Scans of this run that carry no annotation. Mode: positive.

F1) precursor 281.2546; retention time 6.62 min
69.071 31
79.056 21
81.072 65
83.087 54
91.056 41
93.072 38
95.088 100
97.068 18
97.103 41
105.072 48
107.088 48
109.103 63
119.088 59
121.104 41
123.120 27
133.104 72
135.120 28
147.120 61
149.136 23
161.137 36
175.152 24
245.232 24

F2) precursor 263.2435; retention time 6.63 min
67.056 25
79.056 34
81.072 100
91.056 33
93.071 44
95.087 89
105.073 56
107.088 42
109.069 21
109.104 73
119.088 64
121.103 45
123.119 31
133.104 61
135.121 23
137.098 18
147.119 47
161.136 42
175.153 16
189.168 18
245.231 37
263.242 25

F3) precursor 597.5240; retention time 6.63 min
83.087 18
95.088 16
97.103 43
109.104 19
111.120 22
123.044 13
125.134 14
147.120 17
149.136 22
151.115 15
161.136 28
163.152 14
165.132 25
175.153 25
179.147 17
189.169 14
193.163 14
245.233 77
246.237 15
263.243 100
264.246 30
281.254 33

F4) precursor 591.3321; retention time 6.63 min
123.045 1
124.079 2
137.059 1
180.107 33
181.110 4
255.124 1
273.167 2
299.147 4
301.162 100
302.165 21
303.177 19
304.179 4
365.144 2
466.245 16
467.248 4

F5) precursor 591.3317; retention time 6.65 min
123.084 1
124.078 2
180.106 38
181.109 6
273.167 3
287.147 1
299.147 6
300.148 1
301.162 100
302.165 20
303.176 17
304.180 4
365.147 1
466.245 16
467.249 5

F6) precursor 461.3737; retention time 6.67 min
95.087 13
97.065 9
109.103 11
123.043 26
123.083 14
137.100 9
137.135 11
151.078 48
165.095 100
166.099 14
175.114 9
179.071 9
179.109 13
181.088 21
183.069 17
189.133 12
191.112 14
203.112 9
205.131 11
217.127 10
255.129 12
459.347 15

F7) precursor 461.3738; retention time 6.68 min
81.074 10
95.086 9
97.101 9
99.048 9
109.104 25
119.090 12
123.044 31
123.083 19
125.062 13
137.098 10
151.079 50
159.121 12
165.095 100
166.097 21
177.097 18
191.110 13
193.087 10
197.083 14
203.112 12
205.127 14
255.125 16
459.342 27

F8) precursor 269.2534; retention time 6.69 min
81.070 10
93.073 7
95.087 11
97.029 6
105.072 9
107.087 15
109.066 13
109.103 13
111.046 8
111.083 9
121.104 15
123.083 17
127.079 7
135.116 8
137.100 6
149.100 8
149.136 9
153.095 6
163.119 8
169.089 6
225.187 8
267.237 100

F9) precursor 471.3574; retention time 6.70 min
95.088 6
107.087 5
121.103 8
123.044 7
123.083 8
135.121 7
137.062 6
149.100 5
149.135 5
161.136 6
175.153 8
181.087 5
189.167 11
209.083 7
235.175 10
263.171 5
267.128 5
271.212 5
317.218 14
318.224 5
468.306 9
471.357 100

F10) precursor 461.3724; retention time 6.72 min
95.089 14
97.066 20
121.104 18
123.043 26
123.083 24
123.120 13
137.097 18
139.077 15
151.079 14
161.135 14
165.096 100
166.099 15
169.092 23
179.072 16
181.089 18
197.084 20
205.126 17
235.136 13
255.126 16
269.140 13
271.119 13
459.344 43

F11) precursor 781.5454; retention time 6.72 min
99.046 2
101.063 2
115.080 2
123.044 2
123.082 3
137.061 2
151.078 3
181.089 2
193.089 2
197.082 2
211.103 2
221.124 2
237.116 3
253.148 2
267.126 2
271.120 2
293.142 2
385.191 2
403.199 2
423.213 2
779.487 2
781.547 100

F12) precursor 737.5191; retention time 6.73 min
97.068 1
113.062 1
123.045 4
123.084 3
137.060 2
193.088 1
195.102 1
197.081 2
209.083 2
225.081 1
237.115 2
251.131 2
293.151 2
295.162 2
296.160 1
323.152 1
329.164 1
351.186 1
383.176 1
409.185 1
437.213 2
737.520 100

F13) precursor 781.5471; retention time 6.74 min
123.044 3
123.083 2
137.061 3
179.109 2
181.087 2
193.088 2
195.103 2
197.084 2
209.084 3
223.098 2
235.136 2
237.115 2
239.095 2
253.109 2
255.127 2
295.155 2
309.141 1
321.139 1
367.185 2
379.188 1
779.414 2
781.547 100

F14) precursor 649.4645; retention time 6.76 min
101.063 1
123.045 2
123.083 1
137.060 1
193.090 1
195.102 1
197.084 2
209.083 1
211.095 1
223.100 1
237.113 1
251.093 1
253.146 1
255.132 1
295.160 1
311.159 1
323.154 1
329.165 1
341.161 1
383.214 1
647.434 1
649.464 100

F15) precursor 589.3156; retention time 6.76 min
97.067 2
123.044 4
123.084 3
124.077 3
137.060 2
180.106 46
181.110 5
197.083 3
211.100 2
255.125 2
297.128 5
299.146 100
300.150 21
301.161 20
302.162 2
303.177 21
304.179 4
329.165 3
341.166 2
464.230 22
465.230 6
466.241 5

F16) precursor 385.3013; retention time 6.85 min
95.088 5
107.088 4
109.104 5
121.105 6
123.083 5
123.119 3
133.103 4
135.121 4
145.104 4
147.121 6
149.136 4
159.121 7
161.135 6
173.135 3
213.171 4
215.185 4
254.209 12
255.126 4
255.217 19
256.219 3
367.344 10
385.301 100

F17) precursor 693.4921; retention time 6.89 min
97.067 3
123.044 7
123.084 3
131.073 4
137.061 4
149.136 3
157.088 2
169.088 3
181.087 4
191.149 2
195.105 3
197.084 5
209.082 5
237.113 2
261.228 3
279.238 22
280.243 4
297.248 4
329.167 4
397.194 3
690.431 2
693.492 100

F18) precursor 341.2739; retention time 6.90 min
95.086 11
97.067 12
107.087 8
109.067 8
109.104 8
111.046 8
113.061 9
121.102 8
123.044 10
123.084 14
123.121 7
125.062 7
135.119 7
137.099 8
139.081 9
177.131 7
183.066 10
193.088 7
209.082 16
211.102 9
251.133 6
341.275 100

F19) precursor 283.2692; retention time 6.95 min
67.055 19
69.071 41
79.056 31
81.071 45
83.087 62
93.071 75
95.087 80
97.067 65
97.103 66
107.087 100
109.104 50
111.083 35
111.119 19
121.103 98
125.099 28
135.119 99
139.114 32
149.135 65
153.130 22
163.151 44
177.167 21
281.255 40

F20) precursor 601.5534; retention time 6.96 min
125.099 11
135.119 15
139.114 12
149.136 15
153.130 16
157.125 8
163.152 16
167.146 17
177.168 11
181.163 15
185.158 9
191.183 10
195.179 12
199.173 10
209.195 10
213.189 11
247.247 62
248.251 14
265.258 100
266.262 20
283.269 84
284.273 22

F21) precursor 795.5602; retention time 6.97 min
97.066 1
123.044 2
123.082 1
131.073 1
137.060 2
139.077 1
169.088 1
179.072 1
181.087 1
193.087 1
195.104 1
197.083 3
209.083 2
221.120 1
223.098 2
237.114 2
251.130 1
357.241 1
425.225 1
793.438 1
793.545 2
795.561 100

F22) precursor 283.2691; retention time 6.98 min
69.071 50
79.056 40
81.071 57
83.087 70
91.056 18
93.072 84
95.087 86
97.066 54
97.103 55
107.088 100
109.103 53
111.082 30
111.119 17
121.103 92
125.098 27
135.119 91
139.114 27
149.135 65
153.130 17
163.151 38
177.167 19
281.254 16

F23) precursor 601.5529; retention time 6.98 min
121.103 10
125.098 11
135.119 17
139.114 17
149.135 19
153.130 18
163.151 17
167.146 16
171.141 10
177.167 14
181.163 16
185.157 10
191.183 11
195.178 12
199.174 10
209.194 10
247.248 65
248.251 14
265.258 100
266.262 21
283.269 89
284.273 20

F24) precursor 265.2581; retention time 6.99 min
67.055 20
69.071 21
79.054 26
81.072 34
83.086 57
91.057 26
93.072 51
95.086 100
97.067 23
97.104 31
107.087 46
109.103 60
111.083 21
121.104 65
123.084 26
123.120 21
135.119 84
149.136 42
163.152 26
177.168 17
247.247 34
265.258 31

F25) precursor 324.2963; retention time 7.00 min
67.055 23
69.071 18
79.056 30
81.071 64
93.071 44
95.087 100
97.066 22
97.104 17
105.071 23
107.087 40
109.103 71
111.082 21
119.088 23
121.103 44
133.103 22
135.120 34
147.117 20
149.134 16
163.152 17
175.151 17
247.246 17
306.286 71

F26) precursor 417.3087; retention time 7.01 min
95.088 7
107.088 7
109.104 7
121.104 7
123.082 7
137.063 16
137.099 10
149.099 15
159.118 6
163.115 8
165.094 100
166.097 13
175.117 10
177.094 26
187.116 6
189.094 7
191.111 21
201.130 8
203.111 18
205.126 19
231.141 6
399.296 12

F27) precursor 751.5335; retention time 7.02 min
101.061 1
123.045 1
123.082 1
131.073 1
197.085 1
211.095 1
237.117 1
385.194 1
751.533 100

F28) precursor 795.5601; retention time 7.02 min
97.066 1
123.044 1
123.083 1
131.072 1
137.060 1
181.087 1
195.103 1
197.084 1
209.085 1
237.115 1
255.125 1
267.128 1
795.560 100

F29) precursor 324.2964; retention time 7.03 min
67.056 28
79.055 22
81.071 74
91.055 13
93.071 31
95.087 100
97.067 25
105.072 23
107.088 21
109.103 63
119.087 17
121.102 34
123.080 15
123.119 19
133.103 22
135.119 19
147.119 19
149.136 16
161.136 18
175.152 13
306.286 50
307.271 20

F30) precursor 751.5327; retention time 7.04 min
97.066 1
123.044 1
131.073 1
137.060 1
751.533 100

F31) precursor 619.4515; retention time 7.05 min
99.045 1
123.045 1
329.161 1
393.979 1
413.986 1
415.982 1
455.997 1
476.003 1
478.000 2
540.019 5
541.023 1
558.032 2
619.452 100

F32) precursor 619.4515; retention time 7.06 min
123.043 1
393.977 1
455.999 1
476.006 1
478.000 2
540.016 5
558.027 2
619.452 100

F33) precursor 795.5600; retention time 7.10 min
97.067 1
99.047 1
121.103 1
123.045 2
137.059 1
179.069 1
181.088 1
195.102 2
197.081 1
207.104 1
209.081 1
223.097 1
235.136 1
237.117 1
255.126 1
265.108 1
355.285 1
367.181 1
381.197 1
397.191 1
453.213 1
795.561 100

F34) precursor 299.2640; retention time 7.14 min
67.055 16
71.086 42
81.071 98
91.056 16
93.073 16
95.087 74
97.103 17
105.072 31
107.086 45
109.103 47
119.088 23
121.104 36
123.083 35
123.119 82
133.104 36
141.129 100
147.120 17
149.136 17
151.113 15
161.136 21
245.232 16
253.257 20

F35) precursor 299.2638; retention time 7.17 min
67.056 18
69.072 17
71.087 61
79.056 25
81.071 100
83.087 19
91.056 23
93.071 17
95.087 74
97.066 18
97.103 30
107.088 48
109.103 46
119.089 26
123.082 35
123.118 53
133.104 37
135.120 24
137.097 24
141.130 90
147.121 21
161.135 16

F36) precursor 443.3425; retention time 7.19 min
95.087 2
97.066 1
107.087 1
109.102 1
119.087 1
121.103 2
123.081 1
133.102 1
135.119 1
137.098 1
145.103 1
147.120 1
159.121 1
161.135 1
163.152 2
165.094 21
166.097 2
201.167 1
203.183 1
215.182 1
229.198 1
443.342 100

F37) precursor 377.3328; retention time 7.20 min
71.090 8
79.056 7
89.062 18
97.065 11
100.077 100
101.061 16
111.082 8
115.078 13
118.086 9
119.086 9
121.103 11
123.082 21
125.063 8
133.096 11
135.120 13
139.080 10
155.067 8
195.127 8
319.194 7
321.133 8
375.219 9
375.257 10

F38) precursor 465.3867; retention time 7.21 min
85.103 5
89.062 10
97.066 11
115.078 5
123.043 6
123.080 9
133.089 6
137.059 6
137.099 11
164.088 7
165.094 100
166.099 8
177.091 4
179.072 5
179.108 6
193.088 6
195.104 5
205.087 6
205.127 8
235.134 5
251.129 6
267.127 6

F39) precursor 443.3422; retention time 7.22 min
93.071 1
95.087 1
107.086 1
109.104 1
111.082 1
121.103 1
123.045 1
123.083 1
123.119 1
133.103 1
135.119 1
137.061 1
137.097 1
147.118 1
161.135 1
165.094 16
166.097 2
175.150 1
195.105 1
197.081 1
203.182 1
443.342 100

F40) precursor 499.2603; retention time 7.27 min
121.062 23
123.044 100
123.084 35
163.078 23
177.093 27
179.071 29
179.109 38
181.086 57
183.068 22
193.087 34
197.086 22
209.083 35
223.097 32
235.134 36
237.114 29
251.129 38
253.147 26
255.126 33
267.126 47
293.140 22
295.160 25
497.241 22

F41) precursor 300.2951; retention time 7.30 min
62.063 17
67.055 9
69.070 11
71.087 21
81.071 10
85.101 12
93.072 10
95.087 60
97.065 19
109.065 16
109.103 22
119.087 10
121.102 11
123.082 28
137.099 10
137.134 11
139.074 11
151.076 10
282.284 100
283.269 81
284.272 9
298.363 11

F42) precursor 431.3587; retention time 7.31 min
95.087 10
97.065 13
99.045 7
109.065 7
109.103 7
121.065 8
123.083 17
124.083 7
137.060 8
137.098 9
151.078 100
152.080 8
163.111 8
165.092 10
169.089 14
177.098 7
191.110 10
197.082 11
209.080 14
221.120 14
283.120 8
429.315 12

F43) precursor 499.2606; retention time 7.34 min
111.082 47
121.064 53
121.105 51
123.044 100
123.083 81
137.059 41
177.092 42
181.086 92
193.086 47
195.102 57
197.083 47
223.100 40
235.132 66
237.115 96
251.131 51
253.145 51
255.125 55
267.125 42
295.155 71
311.151 40
369.188 40
499.264 50

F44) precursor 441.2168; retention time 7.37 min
107.088 35
121.064 46
121.103 32
123.044 49
123.082 100
137.060 33
137.098 46
149.134 35
165.093 42
177.091 40
181.088 69
195.103 43
197.082 56
209.080 47
223.098 36
235.134 37
237.114 92
251.129 40
255.124 46
267.124 44
311.153 32
439.235 32

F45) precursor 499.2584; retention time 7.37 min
97.064 29
115.076 32
123.043 100
123.082 45
124.046 27
137.060 39
139.076 38
163.075 33
165.054 30
165.091 35
179.110 37
181.085 40
193.086 32
195.103 55
197.082 44
209.083 51
235.134 40
237.114 62
251.129 29
253.111 40
255.123 53
295.157 52

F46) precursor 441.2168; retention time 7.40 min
95.087 29
97.067 29
99.046 29
121.104 32
123.044 100
123.082 69
139.076 33
144.084 53
165.094 46
179.106 30
181.089 41
193.086 37
195.103 49
197.083 37
207.105 28
235.134 32
237.111 31
253.108 28
255.123 27
295.153 34
439.239 28
441.212 34

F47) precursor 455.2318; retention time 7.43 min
95.088 38
113.062 29
121.064 34
123.043 100
123.082 65
123.120 44
135.119 31
137.060 49
137.097 32
149.136 36
165.095 37
179.107 30
181.086 45
193.087 50
197.080 48
209.080 85
235.133 29
237.113 50
265.112 32
267.127 48
295.156 32
455.238 47

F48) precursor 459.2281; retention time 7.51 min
95.087 15
97.066 9
113.061 7
121.066 7
121.103 12
123.044 17
123.082 18
123.118 9
137.058 12
137.097 11
139.075 10
165.092 14
169.091 9
179.072 15
181.087 14
183.063 7
195.101 10
197.080 11
237.113 9
255.124 18
299.065 8
457.358 100

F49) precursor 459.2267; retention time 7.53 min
95.086 11
97.065 13
115.077 11
119.087 15
123.043 39
123.082 25
137.060 31
139.077 18
151.076 10
153.092 10
163.076 11
165.093 23
181.086 16
197.081 20
223.067 15
225.046 12
235.136 10
255.125 18
269.138 14
281.054 12
299.065 30
457.355 100

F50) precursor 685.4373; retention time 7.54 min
123.042 23
131.073 18
137.060 18
139.075 11
193.085 11
195.101 21
197.080 24
209.083 17
211.095 14
223.098 11
255.123 18
271.117 12
295.158 11
309.136 10
311.153 14
323.152 15
329.164 25
369.194 14
381.192 12
649.422 20
649.920 16
685.433 100

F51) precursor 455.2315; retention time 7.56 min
109.103 53
121.066 29
123.042 72
123.083 83
137.059 63
139.074 45
165.094 36
169.087 28
181.085 52
193.085 24
197.083 39
209.082 100
223.097 28
235.137 25
237.111 41
251.092 28
251.127 34
253.109 24
267.122 43
295.153 39
323.154 27
455.227 29

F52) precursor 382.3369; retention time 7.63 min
100.076 100
101.061 13
101.079 5
109.101 5
111.080 5
118.087 9
121.102 10
123.043 9
123.082 12
123.117 5
135.081 6
137.060 6
137.098 8
139.075 4
179.070 7
181.086 8
187.115 4
193.086 7
209.083 9
223.095 5
237.113 10
255.123 6

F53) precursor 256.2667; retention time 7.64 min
88.076 9
93.070 6
95.087 16
98.064 7
102.092 7
105.071 7
107.085 7
109.066 10
109.103 10
111.081 9
116.108 6
119.087 8
121.102 7
123.082 16
135.081 6
137.098 54
139.077 24
159.119 7
173.095 7
177.091 7
179.111 10
256.267 100

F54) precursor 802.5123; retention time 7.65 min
123.042 21
123.082 9
131.071 18
137.059 9
181.085 12
193.086 7
195.103 10
197.080 16
209.080 13
211.097 7
223.098 7
235.132 9
237.113 10
255.124 11
295.158 7
311.150 10
381.191 8
397.187 7
441.219 7
766.498 8
766.994 10
802.508 100

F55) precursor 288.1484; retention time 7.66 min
73.047 12
99.009 13
113.025 18
115.040 10
117.020 8
131.036 23
133.015 9
147.067 28
149.046 19
151.026 17
161.029 14
171.049 25
173.029 33
173.065 100
174.066 17
175.045 95
176.045 17
187.045 60
188.046 11
189.060 53
190.061 9
191.040 13

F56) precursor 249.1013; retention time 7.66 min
73.047 38
113.025 36
115.040 28
117.020 22
124.088 44
129.056 32
131.036 56
131.072 33
133.014 18
133.050 35
147.068 100
149.046 35
151.025 37
159.012 17
171.049 55
173.028 47
173.064 38
175.046 28
187.044 95
189.061 55
191.039 21
205.056 18

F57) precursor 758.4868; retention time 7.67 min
117.092 5
123.043 9
123.082 7
131.071 28
137.058 10
169.084 5
181.085 9
195.103 7
197.082 10
209.081 11
211.096 8
223.096 7
237.111 9
255.128 7
267.124 6
293.140 5
295.154 5
381.191 8
397.186 5
722.471 6
722.963 7
758.480 100

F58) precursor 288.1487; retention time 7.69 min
73.048 13
99.009 14
113.025 19
115.040 9
131.036 24
147.067 30
149.046 20
151.026 14
161.029 15
171.050 30
173.029 32
173.065 100
174.066 18
175.045 94
176.045 16
177.042 9
187.045 67
188.046 13
189.060 57
190.061 10
191.041 13
191.074 10

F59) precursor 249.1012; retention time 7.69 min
73.048 41
91.058 20
99.009 33
115.041 35
117.019 21
124.088 20
129.056 33
131.036 69
131.072 43
133.016 21
133.051 45
147.067 100
149.047 43
151.026 36
161.030 21
171.049 33
173.029 43
173.065 43
175.044 48
187.045 80
188.046 19
189.061 58

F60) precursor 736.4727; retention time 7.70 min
103.075 5
109.102 4
123.043 9
123.081 5
131.071 18
137.058 9
139.078 5
179.070 4
181.085 5
195.104 4
197.080 6
209.080 6
211.096 5
237.113 7
238.078 8
255.123 7
295.156 5
329.163 5
341.164 5
700.463 12
700.954 7
736.468 100

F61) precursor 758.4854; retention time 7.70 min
97.065 9
123.043 19
123.082 11
131.072 22
137.058 10
165.094 9
179.069 9
181.087 14
193.086 8
197.081 18
209.081 24
223.096 10
237.113 17
255.127 9
295.157 11
311.155 10
381.194 11
385.189 10
397.187 9
722.474 8
722.974 8
758.480 100

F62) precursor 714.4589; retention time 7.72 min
123.043 12
131.072 12
137.058 9
139.077 6
181.086 9
193.086 7
195.102 6
209.080 13
223.095 6
237.112 8
267.125 8
295.155 10
313.167 6
329.161 7
341.164 9
353.160 6
369.188 7
395.178 6
397.190 6
678.445 22
678.945 9
714.454 100

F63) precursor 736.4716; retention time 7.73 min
97.066 8
123.043 20
131.071 17
137.058 12
179.107 11
181.085 13
193.088 7
195.101 9
197.082 12
209.078 9
223.098 12
235.130 9
237.110 9
238.076 20
255.124 9
269.139 8
271.119 9
321.169 8
329.163 12
403.193 8
700.461 13
736.466 100

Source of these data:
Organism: Homo sapiens
Mass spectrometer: maXis
Sample: extract: 90% ethanol, resuspended in 50% methanol; method: C18 RP-UHPLC, positive ESI, Bruker maXis Impact HD; material: feces (swab extract)
Dataset: feeding study
MassIVE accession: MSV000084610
